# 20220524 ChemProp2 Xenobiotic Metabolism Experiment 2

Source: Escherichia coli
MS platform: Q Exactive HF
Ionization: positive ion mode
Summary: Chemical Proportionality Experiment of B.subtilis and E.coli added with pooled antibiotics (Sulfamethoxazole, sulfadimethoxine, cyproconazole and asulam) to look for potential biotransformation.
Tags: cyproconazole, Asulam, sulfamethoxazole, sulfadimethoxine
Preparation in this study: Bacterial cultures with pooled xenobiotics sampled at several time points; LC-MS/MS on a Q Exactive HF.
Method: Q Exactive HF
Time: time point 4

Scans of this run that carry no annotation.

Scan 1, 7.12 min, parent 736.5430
strong [> 20 %]: 74.0970 | medium [5–20 %]: 57.0705; 224.8787; 439.2015; 495.2633 | weak [≤ 5 %]: 90.9768; 218.8215; 226.9523; 327.0783; 383.1385; 551.3264; 607.3820

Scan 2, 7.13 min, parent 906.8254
strong [> 20 %]: 90.9772; 158.9642; 226.9514 | medium [5–20 %]: 220.2697; 294.9396; 362.9268; 430.9128 | weak [≤ 5 %]: 112.1089; 318.9406; 342.7277; 413.8681; 523.0241; 635.4398

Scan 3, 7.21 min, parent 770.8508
strong [> 20 %]: 90.9770; 158.9640; 226.9511 | medium [5–20 %]: 362.9270 | weak [≤ 5 %]: 294.9370; 303.3153

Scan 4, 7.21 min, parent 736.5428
strong [> 20 %]: 74.0970 | medium [5–20 %]: 57.0705; 439.2024; 495.2627 | weak [≤ 5 %]: 90.9771; 226.9514; 303.3394; 356.1299; 383.1367; 551.3274; 566.1160; 607.3865

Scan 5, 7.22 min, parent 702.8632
strong [> 20 %]: 90.9771; 158.9641; 226.9514 | weak [≤ 5 %]: 294.9367; 303.3303; 362.9241

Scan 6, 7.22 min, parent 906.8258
strong [> 20 %]: 90.9771; 158.9640; 226.9512 | medium [5–20 %]: 362.9239; 430.9125 | weak [≤ 5 %]: 131.1471; 224.1773; 224.1978; 294.9384; 351.6777

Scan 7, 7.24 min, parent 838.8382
strong [> 20 %]: 90.9770; 158.9640; 226.9513 | medium [5–20 %]: 294.9382; 362.9263 | weak [≤ 5 %]: 303.3303; 430.9135

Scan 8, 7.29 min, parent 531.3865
strong [> 20 %]: 531.3867 | medium [5–20 %]: 90.9770; 118.9957; 158.9638; 221.1685; 239.0291

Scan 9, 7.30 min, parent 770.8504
strong [> 20 %]: 90.9771; 158.9640; 226.9512 | medium [5–20 %]: 362.9265 | weak [≤ 5 %]: 294.9377; 303.3406

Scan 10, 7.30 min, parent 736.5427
strong [> 20 %]: 74.0970 | medium [5–20 %]: 57.0705; 383.1384; 439.1989; 495.2658; 551.3264 | weak [≤ 5 %]: 127.1427; 226.9498; 604.7626; 607.3965

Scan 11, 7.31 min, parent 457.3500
strong [> 20 %]: 217.8970; 457.3506 | medium [5–20 %]: 184.8883; 303.3228 | weak [≤ 5 %]: 156.8212

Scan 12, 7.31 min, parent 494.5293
strong [> 20 %]: 74.0970; 494.5253 | medium [5–20 %]: 57.0706; 71.0862; 85.1015; 96.0757; 143.8989; 166.0197; 224.8854; 268.8275; 270.2783; 477.0625

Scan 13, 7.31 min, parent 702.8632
strong [> 20 %]: 90.9770; 158.9640; 226.9512 | weak [≤ 5 %]: 294.9377; 303.3301; 362.9243

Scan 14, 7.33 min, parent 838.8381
strong [> 20 %]: 90.9770; 158.9639; 226.9511 | medium [5–20 %]: 303.3254; 362.9251; 430.9122 | weak [≤ 5 %]: 294.9373

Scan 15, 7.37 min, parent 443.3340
strong [> 20 %]: 443.3335 | weak [≤ 5 %]: 59.0419; 224.0481; 303.3093; 303.3450

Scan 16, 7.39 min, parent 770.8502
strong [> 20 %]: 90.9771; 158.9640; 226.9512 | medium [5–20 %]: 362.9258 | weak [≤ 5 %]: 221.0430; 294.9380; 430.9149

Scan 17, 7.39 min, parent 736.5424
strong [> 20 %]: 74.0970 | medium [5–20 %]: 57.0706; 90.9767; 303.3399; 439.2022; 495.2656 | weak [≤ 5 %]: 158.9639; 177.1083; 226.9505; 383.1394; 465.9830; 551.3205; 607.3920; 666.5653; 721.3788

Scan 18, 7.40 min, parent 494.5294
strong [> 20 %]: 494.5258 | medium [5–20 %]: 57.0705; 71.0860; 74.0970; 224.8912; 258.8804; 270.2801; 303.3126

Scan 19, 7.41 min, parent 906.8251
strong [> 20 %]: 90.9771; 158.9639; 226.9512 | medium [5–20 %]: 362.9252; 430.9132 | weak [≤ 5 %]: 158.8602; 224.1810; 294.9371; 889.2137

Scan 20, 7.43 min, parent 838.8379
strong [> 20 %]: 90.9770; 158.9640; 226.9512 | medium [5–20 %]: 362.9258; 430.9110 | weak [≤ 5 %]: 294.9373; 303.3334

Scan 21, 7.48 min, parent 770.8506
strong [> 20 %]: 90.9771; 158.9640; 226.9512 | medium [5–20 %]: 362.9262 | weak [≤ 5 %]: 221.0406; 294.9380

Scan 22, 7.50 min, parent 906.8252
strong [> 20 %]: 90.9771; 158.9641; 226.9514; 362.9249 | medium [5–20 %]: 294.9379; 430.9112 | weak [≤ 5 %]: 303.3089; 303.3500

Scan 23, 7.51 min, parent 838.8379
strong [> 20 %]: 90.9771; 158.9640; 226.9514; 362.9251 | medium [5–20 %]: 430.9133 | weak [≤ 5 %]: 294.9391; 303.3116; 303.3469

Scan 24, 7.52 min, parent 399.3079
strong [> 20 %]: 399.3088 | medium [5–20 %]: 303.3312 | weak [≤ 5 %]: 99.0011; 217.1019; 217.8742; 340.3705

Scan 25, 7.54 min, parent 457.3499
strong [> 20 %]: 457.3511 | medium [5–20 %]: 164.1955; 178.9696; 184.8876; 303.3072; 303.3420 | weak [≤ 5 %]: 292.3319

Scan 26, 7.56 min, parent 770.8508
strong [> 20 %]: 90.9771; 158.9640; 226.9513 | medium [5–20 %]: 362.9268 | weak [≤ 5 %]: 294.9381; 303.3280

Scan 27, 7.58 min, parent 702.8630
strong [> 20 %]: 90.9771; 158.9640; 226.9513 | weak [≤ 5 %]: 294.9378; 362.9244

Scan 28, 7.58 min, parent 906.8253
strong [> 20 %]: 90.9771; 158.9640; 226.9512 | medium [5–20 %]: 294.9387; 362.9263; 430.9119 | weak [≤ 5 %]: 303.3461

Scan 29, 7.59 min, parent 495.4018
strong [> 20 %]: 495.4017 | medium [5–20 %]: 224.1857 | weak [≤ 5 %]: 88.8810

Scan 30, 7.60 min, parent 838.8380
strong [> 20 %]: 90.9771; 158.9641; 226.9514 | medium [5–20 %]: 294.9381; 362.9265 | weak [≤ 5 %]: 303.3172; 430.9132
